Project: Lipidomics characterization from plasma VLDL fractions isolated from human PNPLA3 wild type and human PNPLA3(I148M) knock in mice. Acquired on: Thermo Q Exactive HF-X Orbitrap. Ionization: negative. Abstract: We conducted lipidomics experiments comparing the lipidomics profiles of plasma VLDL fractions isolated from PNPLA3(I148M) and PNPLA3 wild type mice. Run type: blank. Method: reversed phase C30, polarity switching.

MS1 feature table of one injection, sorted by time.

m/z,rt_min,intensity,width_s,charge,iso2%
1029.8741,24.14,1.8e5,36,-,-
1265.9822,24.14,1.5e5,22,-,-
412.3882,24.14,1.1e5,9,-,-
202.9180,24.14,1.0e5,10,-,-
358.0875,24.16,1.3e5,61,-,-
371.9017,24.17,1.9e5,60,-,-
929.9661,24.17,1.6e5,16,-,-
986.0295,24.17,1.3e5,24,-,-
380.9775,24.17,1.0e5,18,-,-
212.9880,24.17,9.1e4,9,-,-
710.6485,24.19,1.9e5,14,-,-
472.9114,24.19,1.1e5,15,-,-
720.7340,24.19,1.1e5,10,-,-
492.8566,24.20,1.5e5,21,-,-
508.8942,24.20,1.3e5,36,-,-
539.4678,24.20,1.1e5,23,-,-
462.3233,24.20,1.1e5,10,-,-
543.4887,24.20,1.0e5,7,-,-
202.9286,24.20,8.7e4,11,-,-
556.8717,24.23,1.8e5,11,-,-
588.8360,24.23,1.6e5,51,-,-
287.0697,24.23,1.5e5,15,-,-
1154.0387,24.23,1.4e5,9,-,-
246.9777,24.23,1.3e5,28,-,-
244.1069,24.23,1.2e5,36,-,-
444.9738,24.24,1.3e5,25,-,-
1766.9541,24.24,1.2e5,28,-,-
439.8898,24.24,1.1e5,7,-,-
580.5771,24.26,1.8e5,30,-,-
229.0375,24.26,1.6e5,4,-,-
608.6083,24.26,1.2e5,21,-,-
215.1651,24.26,8.5e4,17,-,-
1069.9428,24.27,1.6e5,23,-,-
819.8190,24.27,1.5e5,23,-,-
264.9345,24.27,1.4e5,15,-,-
1183.0713,24.27,1.1e5,10,-,-
208.0727,24.27,1.1e5,10,-,-
227.0283,24.29,1.6e5,65,-,-
873.9027,24.29,1.4e5,17,-,-
371.1690,24.29,1.4e5,16,-,-
403.1585,24.29,1.1e5,9,-,-
262.1238,24.29,9.6e4,6,-,-
832.8599,24.29,8.4e4,4,-,-
221.1544,24.30,2.1e5,129,-,-
317.0969,24.30,1.5e5,76,-,-
584.8415,24.30,1.2e5,34,-,-
292.0907,24.30,9.7e4,10,-,-
200.9192,24.30,9.1e4,18,-,-
650.6562,24.32,9.1e4,5,-,-
901.9340,24.33,1.8e5,60,-,-
362.8761,24.33,1.2e5,12,-,-
594.9645,24.33,1.1e5,6,-,-
255.1100,24.33,1.0e5,7,-,-
238.9320,24.35,1.8e5,159,-,-
384.0839,24.35,1.2e5,13,-,-
921.9121,24.35,1.1e5,7,-,-
930.9691,24.36,1.9e5,17,-,-
383.3538,24.36,1.9e5,15,-,-
708.6976,24.36,1.7e5,3,-,-
241.0947,24.36,1.3e5,15,-,-
339.2005,24.36,1.2e5,8,-,-
315.0820,24.36,1.2e5,20,-,-
386.1302,24.36,1.2e5,19,-,-
460.8922,24.36,1.2e5,11,-,-
1000.0460,24.36,1.2e5,8,-,-
794.6338,24.36,8.8e4,7,-,-
369.1032,24.37,2.0e5,43,-,-
986.0285,24.37,1.7e5,5,-,-
399.9600,24.37,1.4e5,32,-,-
692.7024,24.37,1.2e5,11,-,-
301.5250,24.37,1.0e5,7,-,-
599.5524,24.37,8.0e4,6,-,-
394.9762,24.39,1.1e5,14,-,-
204.9402,24.39,9.7e4,7,-,-
794.7691,24.40,1.7e5,69,-,-
865.8503,24.40,1.4e5,36,-,-
213.0992,24.40,1.1e5,13,-,-
485.1622,24.40,1.1e5,6,-,-
526.4755,24.40,9.1e4,6,-,-
715.6144,24.40,7.6e4,10,-,-
294.1796,24.42,1.9e5,74,-,-
706.7191,24.42,1.7e5,10,-,-
249.1499,24.43,2.1e5,77,-,-
494.9712,24.43,1.4e5,10,-,-
763.6059,24.43,1.2e5,12,-,-
435.8951,24.43,1.0e5,7,-,-
230.0976,24.45,1.8e5,34,-,-
506.8728,24.45,1.6e5,13,-,-
426.9512,24.45,1.5e5,265,-,-
818.8444,24.45,1.4e5,6,-,-
378.9188,24.45,1.2e5,15,-,-
427.1569,24.46,1.5e5,10,-,-
494.8533,24.46,1.3e5,18,-,-
310.9313,24.46,1.3e5,34,-,-
201.1130,24.46,1.2e5,46,-,-
229.9160,24.46,1.2e5,13,-,-
430.9744,24.46,1.1e5,7,-,-
504.8769,24.46,1.1e5,32,-,-
627.5837,24.46,1.0e5,5,-,-
244.1067,24.46,9.7e4,6,-,-
511.4363,24.46,9.0e4,10,-,-
724.8752,24.46,8.9e4,6,-,-
975.9696,24.48,1.9e5,37,-,-
877.8594,24.48,1.7e5,38,-,-
748.6211,24.48,1.7e5,56,-,-
736.7285,24.48,1.2e5,5,-,-
300.0817,24.48,1.2e5,22,-,-
544.9675,24.48,1.1e5,10,-,-
790.8118,24.48,8.9e4,5,-,-
831.8548,24.49,1.5e5,23,-,-
837.8185,24.50,1.7e5,65,-,-
915.9504,24.50,1.5e5,33,-,-
269.1401,24.50,1.4e5,23,-,-
820.8223,24.50,1.3e5,4,-,-
556.8711,24.50,1.2e5,9,-,-
257.1256,24.50,1.1e5,30,-,-
227.1152,24.50,1.1e5,10,-,-
1866.9505,24.50,9.5e4,7,-,-
278.1111,24.52,1.5e5,38,-,-
819.8179,24.52,1.3e5,24,-,-
294.9525,24.52,1.3e5,21,-,-
1004.0027,24.52,1.2e5,11,-,-
344.0912,24.52,1.2e5,13,-,-
566.5611,24.52,1.1e5,26,-,-
249.1199,24.52,1.1e5,9,-,-
678.6867,24.52,1.0e5,9,-,-
609.5652,24.53,1.9e5,8,-,-
301.1156,24.53,1.9e5,103,-,-
371.1692,24.53,1.3e5,13,-,-
540.8345,24.53,8.5e4,8,-,-
766.7378,24.55,1.9e5,94,-,-
249.2125,24.55,1.6e5,19,-,-
976.9725,24.55,1.5e5,7,-,-
225.8971,24.55,1.4e5,9,-,-
734.7496,24.55,1.4e5,14,-,-
822.8004,24.55,1.4e5,28,-,-
847.8507,24.55,1.3e5,17,-,-
581.5548,24.55,1.3e5,8,-,-
262.9897,24.55,1.1e5,46,-,-
832.8592,24.55,1.1e5,7,-,-
792.7905,24.55,9.7e4,7,-,-
903.9114,24.55,9.0e4,6,-,-
710.6775,24.56,2.0e5,64,-,-
1000.0443,24.56,1.6e5,10,-,-
943.9813,24.56,1.6e5,23,-,-
1666.9620,24.56,1.5e5,11,-,-
497.4402,24.58,1.9e5,132,-,-
249.2194,24.58,1.8e5,23,-,-
594.5926,24.58,1.6e5,9,-,-
1155.0387,24.58,1.4e5,12,-,-
893.8811,24.58,1.4e5,14,-,-
282.0984,24.58,1.1e5,5,-,-
794.7690,24.59,2.1e5,43,-,-
385.9395,24.59,1.6e5,76,-,-
273.1206,24.59,1.5e5,11,-,-
527.4447,24.59,1.5e5,13,-,-
331.1130,24.59,1.4e5,6,-,-
948.9404,24.59,1.4e5,6,-,-
570.8906,24.59,1.3e5,9,-,-
506.8726,24.59,1.2e5,7,-,-
247.0941,24.59,1.1e5,6,-,-
304.1265,24.59,8.8e4,3,-,-
247.7952,24.61,1.3e5,40,-,-
386.1303,24.61,1.2e5,6,-,-
456.4149,24.61,1.2e5,12,-,-
838.9500,24.61,1.1e5,9,-,-
915.9501,24.62,1.6e5,42,-,-
248.8265,24.62,1.2e5,7,-,-
944.9858,24.64,1.4e5,5,-,-
285.9676,24.64,1.4e5,12,-,-
287.0697,24.64,1.4e5,32,-,-
439.8893,24.64,1.2e5,9,-,-
457.1666,24.64,9.0e4,6,-,-
472.4078,24.65,1.8e5,68,-,-
552.5455,24.65,1.6e5,66,-,-
460.8924,24.65,1.2e5,10,-,-
229.9376,24.65,9.7e4,10,-,-
557.8347,24.66,1.9e5,15,-,-
568.5407,24.66,1.7e5,36,-,-
710.6488,24.66,1.7e5,18,-,-
341.1584,24.66,1.4e5,8,-,-
204.9699,24.66,1.1e5,17,-,-
318.0856,24.66,9.8e4,8,-,-
241.1445,24.66,9.5e4,13,-,-
845.8712,24.68,1.7e5,43,-,-
249.1168,24.68,1.4e5,25,-,-
514.9220,24.68,1.4e5,17,-,-
609.5647,24.68,1.4e5,6,-,-
708.6977,24.68,1.4e5,16,-,-
578.8701,24.68,1.1e5,8,-,-
378.9190,24.68,1.1e5,9,-,-
213.0991,24.68,1.1e5,7,-,-
572.8877,24.69,9.4e4,8,-,-
444.9738,24.71,1.4e5,15,-,-
249.2127,24.71,1.4e5,10,-,-
542.8558,24.71,1.2e5,7,-,-
229.0375,24.72,1.5e5,25,-,-
1070.9459,24.72,1.4e5,21,-,-
1182.0675,24.72,1.3e5,5,-,-
314.1091,24.72,1.1e5,11,-,-
229.9160,24.72,1.0e5,9,-,-
400.1091,24.72,8.2e4,7,-,-
854.9629,24.74,1.5e5,36,-,-
1766.9533,24.74,1.4e5,5,-,-
239.1293,24.74,1.0e5,11,-,-
500.9070,24.75,1.5e5,42,-,-
301.5253,24.75,1.2e5,37,-,-
508.8680,24.75,1.0e5,6,-,-
200.9191,24.75,9.3e4,10,-,-
215.1651,24.75,9.1e4,5,-,-
594.9641,24.77,1.4e5,36,-,-
873.9027,24.77,1.2e5,10,-,-
313.0470,24.77,9.9e4,10,-,-
849.8279,24.78,2.1e5,87,1,-
888.9224,24.78,1.4e5,21,-,-
1069.9431,24.78,1.3e5,8,-,-
1566.9623,24.78,1.1e5,7,-,-
300.9758,24.78,9.6e4,5,-,-
527.4448,24.79,1.4e5,8,-,-
608.6083,24.79,1.1e5,12,-,-
466.9448,24.81,1.7e5,45,-,-
510.8828,24.81,1.2e5,6,-,-
748.7651,24.81,1.1e5,10,-,-
763.7564,24.82,2.0e5,13,-,-
443.3733,24.82,1.8e5,24,-,-
497.4212,24.82,1.6e5,37,-,-
975.9697,24.82,1.6e5,38,-,-
916.9540,24.82,1.5e5,10,-,-
818.8422,24.82,1.3e5,7,-,-
262.1239,24.82,1.2e5,12,-,-
581.5339,24.84,1.8e5,44,-,-
986.0292,24.84,1.6e5,38,-,-
511.4372,24.84,9.9e4,20,-,-
237.0759,24.85,1.9e5,66,-,-
572.8222,24.85,1.0e5,13,-,-
1127.0085,24.87,1.7e5,23,-,-
362.8762,24.87,1.4e5,21,-,-
594.5923,24.87,1.2e5,8,-,-
822.8008,24.87,1.2e5,17,-,-
204.9701,24.87,9.0e4,9,-,-
525.4908,24.88,1.6e5,26,-,-
762.7808,24.88,1.2e5,15,-,-
313.1635,24.88,9.1e4,11,-,-
456.8983,24.90,1.7e5,35,-,-
929.9662,24.90,1.6e5,58,-,-
829.8751,24.90,1.4e5,8,-,-
1155.0386,24.90,1.4e5,21,-,-
763.6063,24.90,1.3e5,35,-,-
292.0904,24.90,9.6e4,7,-,-
250.1598,24.91,1.7e5,32,-,-
706.7179,24.91,8.5e4,8,-,-
496.4831,24.92,2.2e5,33,-,-
972.0132,24.92,1.7e5,30,-,-
556.8718,24.92,1.6e5,22,-,-
273.1207,24.92,1.3e5,12,-,-
229.9160,24.92,1.2e5,10,-,-
462.3229,24.92,9.8e4,10,-,-
277.1446,24.92,9.1e4,9,-,-
484.9554,24.94,2.1e5,24,-,-
249.2131,24.94,1.8e5,35,-,-
817.8402,24.94,1.6e5,22,-,-
383.3536,24.94,1.5e5,49,-,-
819.8185,24.94,1.2e5,7,-,-
542.8557,24.94,1.2e5,8,-,-
470.9135,24.94,1.1e5,10,-,-
247.0942,24.94,9.6e4,10,-,-
212.9880,24.94,8.1e4,7,-,-
1069.9434,24.95,1.6e5,13,-,-
652.6351,24.95,1.5e5,10,-,-
508.8942,24.95,1.4e5,16,-,-
244.1068,24.95,1.3e5,50,-,-
627.5839,24.95,1.2e5,6,-,-
442.8949,24.97,2.0e5,68,-,-
524.5138,24.97,1.7e5,30,-,-
315.0820,24.97,1.2e5,10,-,-
248.8284,24.98,1.5e5,43,-,-
456.4150,24.98,1.4e5,11,-,-
566.5608,24.98,1.3e5,20,-,-
400.1092,24.98,1.1e5,14,-,-
343.1741,24.98,9.8e4,5,-,-
902.9385,24.98,9.6e4,9,-,-
957.9970,25.00,1.9e5,31,-,-
596.5722,25.00,1.8e5,68,-,-
873.9028,25.00,1.7e5,18,-,-
414.1250,25.00,1.6e5,43,-,-
553.5230,25.00,1.6e5,70,-,-
736.7280,25.00,1.1e5,8,-,-
622.6231,25.00,8.8e4,6,-,-
1098.9777,25.01,1.6e5,30,-,-
943.9814,25.01,1.6e5,36,-,-
1000.0451,25.01,1.5e5,10,-,-
399.9604,25.01,1.5e5,9,-,-
572.8878,25.01,1.4e5,13,-,-
257.1255,25.01,1.3e5,8,-,-
375.1645,25.01,1.1e5,13,-,-
504.8771,25.01,1.0e5,17,-,-
378.9189,25.01,9.5e4,10,-,-
429.3574,25.03,2.1e5,73,-,-
428.1018,25.03,1.5e5,41,-,-
580.5772,25.03,1.3e5,18,-,-
358.0873,25.03,1.3e5,23,-,-
588.8362,25.03,1.2e5,20,-,-
394.9766,25.03,1.2e5,30,-,-
314.1091,25.03,1.1e5,7,-,-
708.6969,25.03,1.1e5,10,-,-
685.5893,25.03,1.1e5,14,-,-
472.9123,25.03,1.1e5,16,-,-
769.5728,25.03,1.0e5,9,-,-
278.1111,25.04,1.8e5,16,-,-
522.9115,25.04,1.5e5,11,-,-
710.6485,25.05,1.8e5,30,-,-
865.8489,25.05,1.4e5,14,-,-
544.9677,25.05,1.4e5,6,-,-
426.4045,25.05,1.3e5,59,-,-
490.8591,25.05,1.1e5,36,-,-
1004.0019,25.05,1.0e5,6,-,-
1126.0054,25.07,1.7e5,80,-,-
249.2194,25.07,1.7e5,23,-,-
218.0781,25.07,1.6e5,90,-,-
727.6503,25.07,1.5e5,30,-,-
212.9107,25.07,1.5e5,37,-,-
454.4359,25.08,2.1e5,69,-,-
838.9498,25.08,1.6e5,20,-,-
384.0840,25.08,1.4e5,16,-,-
553.4826,25.08,1.3e5,15,-,-
273.1207,25.08,1.1e5,25,-,-
204.9700,25.08,1.0e5,8,-,-
526.4748,25.08,8.7e4,6,-,-
200.9190,25.10,1.6e5,9,-,-
215.1283,25.10,1.2e5,30,-,-
286.1161,25.10,1.1e5,36,-,-
202.9287,25.10,9.4e4,17,-,-
365.1355,25.11,9.6e4,6,-,-
831.8556,25.13,1.6e5,33,-,-
467.9485,25.13,1.5e5,26,-,-
507.8773,25.13,1.4e5,5,-,-
609.5651,25.13,1.3e5,19,-,-
313.0469,25.13,1.2e5,17,-,-
269.1403,25.13,1.1e5,12,-,-
1012.8749,25.13,1.0e5,6,-,-
715.6151,25.13,1.0e5,3,-,-
747.7622,25.14,1.5e5,9,-,-
893.8799,25.14,1.3e5,14,-,-
494.9708,25.14,1.2e5,11,-,-
606.8493,25.14,9.7e4,4,-,-
763.7561,25.16,1.6e5,10,-,-
1127.0087,25.16,1.5e5,7,-,-
300.0818,25.16,1.4e5,21,-,-
249.1172,25.16,1.2e5,5,-,-
292.0903,25.17,1.6e5,16,-,-
506.8728,25.17,1.6e5,17,-,-
775.7926,25.17,1.6e5,13,-,-
262.9899,25.17,1.3e5,3,-,-
344.0912,25.17,1.2e5,10,-,-
877.8592,25.19,1.5e5,23,-,-
1666.9586,25.19,1.3e5,15,-,-
246.9776,25.19,1.2e5,23,-,-
221.1544,25.20,1.7e5,23,-,-
580.5766,25.20,1.5e5,8,-,-
250.9644,25.20,1.4e5,36,-,-
499.4165,25.20,1.3e5,8,-,-
284.9430,25.20,1.2e5,6,-,-
504.8772,25.20,1.1e5,7,-,-
542.8554,25.20,8.7e4,9,-,-
1154.0371,25.21,1.4e5,43,-,-
249.1197,25.21,1.4e5,26,-,-
514.9223,25.21,1.3e5,10,-,-
490.8592,25.21,1.2e5,9,-,-
444.9736,25.21,1.1e5,7,-,-
535.9353,25.21,1.0e5,10,-,-
286.1161,25.21,9.9e4,14,-,-
887.9188,25.23,1.8e5,16,-,-
484.4465,25.23,1.7e5,146,-,-
512.4777,25.23,1.6e5,45,-,-
426.9854,25.23,1.6e5,5,-,-
421.9428,25.23,1.2e5,18,-,-
556.8710,25.23,1.1e5,9,-,-
201.1131,25.23,9.5e4,24,-,-
241.0946,25.24,1.7e5,38,-,-
677.6830,25.24,1.7e5,17,-,-
652.6346,25.24,1.5e5,5,-,-
845.8719,25.24,1.5e5,4,-,-
757.6487,25.24,1.4e5,5,-,-
822.8003,25.24,1.1e5,6,-,-
315.0820,25.24,1.0e5,6,-,-
471.1463,25.24,1.0e5,12,-,-
485.1624,25.26,1.5e5,12,-,-
553.5230,25.26,1.4e5,8,-,-
510.8823,25.26,1.3e5,6,-,-
238.9320,25.27,1.7e5,17,-,-
257.1257,25.27,1.5e5,11,-,-
578.8705,25.27,1.2e5,19,-,-
570.8901,25.27,9.3e4,7,-,-
232.9319,25.29,1.9e5,12,-,-
399.9605,25.29,1.4e5,9,-,-
838.9484,25.29,1.1e5,10,-,-
646.8573,25.29,9.8e4,7,-,-
215.1651,25.29,9.3e4,13,-,-
840.9480,25.29,8.9e4,7,-,-
253.0889,25.30,1.8e5,10,-,-
